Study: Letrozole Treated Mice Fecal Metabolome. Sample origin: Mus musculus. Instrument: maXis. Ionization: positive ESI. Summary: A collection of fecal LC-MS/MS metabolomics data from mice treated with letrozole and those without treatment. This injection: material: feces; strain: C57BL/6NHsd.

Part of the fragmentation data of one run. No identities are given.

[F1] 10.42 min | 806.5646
99.0764 (337), 101.0941 (137), 115.0717 (205), 117.0874 (556), 133.0833 (203), 157.1179 (415), 175.1315 (497), 205.1418 (130), 215.1619 (137), 226.9479 (153), 233.1725 (999), 239.1441 (159), 283.1677 (140), 321.1978 (123), 327.1990 (208), 431.8138 (123), 449.2726 (133), 534.3486 (123), 609.3735 (134), 741.4517 (126), 803.5509 (133), 806.5615 (138)

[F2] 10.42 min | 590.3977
117.0870 (286), 157.1175 (136), 175.1323 (287), 186.1201 (117), 233.1762 (211), 331.2064 (134), 337.1103 (89), 371.2440 (86), 380.2397 (103), 389.2480 (170), 409.2662 (190), 437.2749 (85), 438.2873 (145), 447.2924 (406), 448.2918 (108), 467.3121 (87), 503.3211 (83), 505.3389 (251), 563.3719 (197), 587.5479 (374), 588.5552 (191), 590.3982 (999)

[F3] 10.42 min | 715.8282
99.0779 (232), 115.0716 (326), 117.0873 (999), 133.0821 (301), 157.1156 (715), 159.1338 (267), 172.1075 (213), 175.1292 (867), 176.1323 (568), 177.1113 (359), 186.1190 (225), 191.1248 (467), 216.1334 (237), 233.1723 (928), 239.1473 (311), 291.2179 (346), 337.0972 (311), 405.2509 (323), 477.3113 (278), 483.3605 (213), 681.4362 (291), 709.4656 (382)

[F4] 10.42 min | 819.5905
101.0892 (230), 115.0727 (422), 116.0765 (137), 117.0853 (848), 133.0827 (499), 157.1183 (680), 175.1311 (999), 191.1278 (153), 195.1386 (159), 233.1726 (290), 234.1805 (187), 291.2148 (191), 371.2196 (166), 385.2409 (189), 465.3406 (177), 472.8282 (192), 480.8288 (151), 542.3868 (147), 662.4736 (210), 750.5052 (140), 816.7207 (139), 817.6970 (265)

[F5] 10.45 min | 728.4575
87.0315 (133), 101.0847 (152), 108.0730 (155), 115.0613 (270), 117.0772 (899), 133.0727 (108), 157.1057 (330), 159.1201 (158), 175.1153 (999), 177.1009 (111), 186.1049 (168), 215.1360 (190), 233.1540 (770), 273.1797 (110), 291.1882 (224), 327.1739 (112), 349.1532 (134), 429.2458 (140), 505.2944 (144), 581.3057 (148), 621.3673 (149), 679.4106 (139)

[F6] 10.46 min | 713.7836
99.0671 (240), 101.0828 (109), 115.0628 (405), 117.0772 (523), 133.0695 (182), 157.1044 (395), 159.1233 (120), 173.0767 (126), 175.1134 (999), 186.1061 (237), 197.0969 (130), 233.1527 (472), 283.1505 (165), 291.1909 (280), 391.1990 (148), 419.2313 (112), 477.2850 (111), 549.3063 (110), 595.3119 (108), 621.3686 (152), 653.3569 (107), 711.3938 (114)

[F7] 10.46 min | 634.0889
117.0769 (808), 118.0818 (194), 133.0695 (183), 157.1056 (421), 175.1148 (999), 176.1191 (192), 186.1042 (340), 205.1237 (195), 226.9313 (216), 233.1517 (768), 291.1883 (195), 337.0734 (215), 349.2284 (227), 365.1073 (191), 390.2188 (220), 419.2235 (385), 447.2598 (488), 477.2614 (376), 505.2870 (392), 563.3229 (373), 593.3423 (293), 603.3647 (186)

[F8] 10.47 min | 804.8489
99.0654 (204), 101.0854 (225), 115.0600 (299), 117.0776 (836), 133.0729 (182), 157.1059 (601), 159.1234 (162), 175.1157 (999), 177.0947 (265), 191.1121 (143), 205.1270 (127), 233.1496 (341), 239.1236 (260), 249.1423 (130), 291.1944 (275), 325.1905 (127), 349.2305 (124), 388.2173 (124), 645.3983 (131), 738.4875 (153), 764.4667 (125), 794.4887 (133)

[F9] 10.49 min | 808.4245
87.0264 (147), 99.0586 (173), 115.0539 (410), 117.0669 (530), 133.0604 (124), 157.0936 (367), 159.1073 (214), 175.1018 (999), 186.0902 (176), 197.0810 (135), 233.1352 (725), 291.1707 (176), 327.1432 (140), 337.0452 (206), 365.0723 (156), 393.1460 (158), 449.2079 (127), 698.3185 (132), 709.3625 (164), 720.3688 (127), 739.4335 (227), 806.4338 (277)

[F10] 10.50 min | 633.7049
99.0610 (273), 115.0538 (333), 117.0678 (996), 157.0916 (414), 175.1013 (883), 176.1039 (253), 186.0921 (271), 205.1081 (361), 226.9136 (466), 233.1355 (999), 291.1666 (411), 337.0513 (339), 361.1625 (310), 365.0786 (322), 389.1910 (332), 419.1945 (343), 433.2045 (383), 447.2246 (563), 477.2285 (299), 505.2473 (408), 535.2596 (460), 563.2900 (261)

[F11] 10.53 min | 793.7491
87.0257 (189), 99.0612 (315), 115.0588 (189), 117.0683 (706), 133.0612 (339), 157.0931 (872), 158.0951 (257), 175.1015 (914), 176.1057 (224), 197.0788 (191), 215.1265 (172), 233.1335 (999), 291.1668 (517), 297.1357 (167), 349.1310 (165), 365.0824 (245), 391.1674 (168), 523.2316 (179), 791.4307 (172), 791.7654 (180), 792.1155 (167), 793.7534 (381)

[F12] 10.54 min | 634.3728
115.0536 (305), 117.0675 (971), 137.0802 (196), 157.0923 (467), 175.1019 (999), 186.0913 (201), 215.1079 (301), 226.9102 (283), 233.1353 (779), 255.1149 (287), 291.1668 (453), 361.1560 (345), 389.1813 (222), 419.1912 (518), 433.2071 (171), 447.2228 (460), 477.2213 (300), 505.2503 (346), 535.2551 (240), 563.2880 (193), 593.2865 (423), 621.3204 (488)
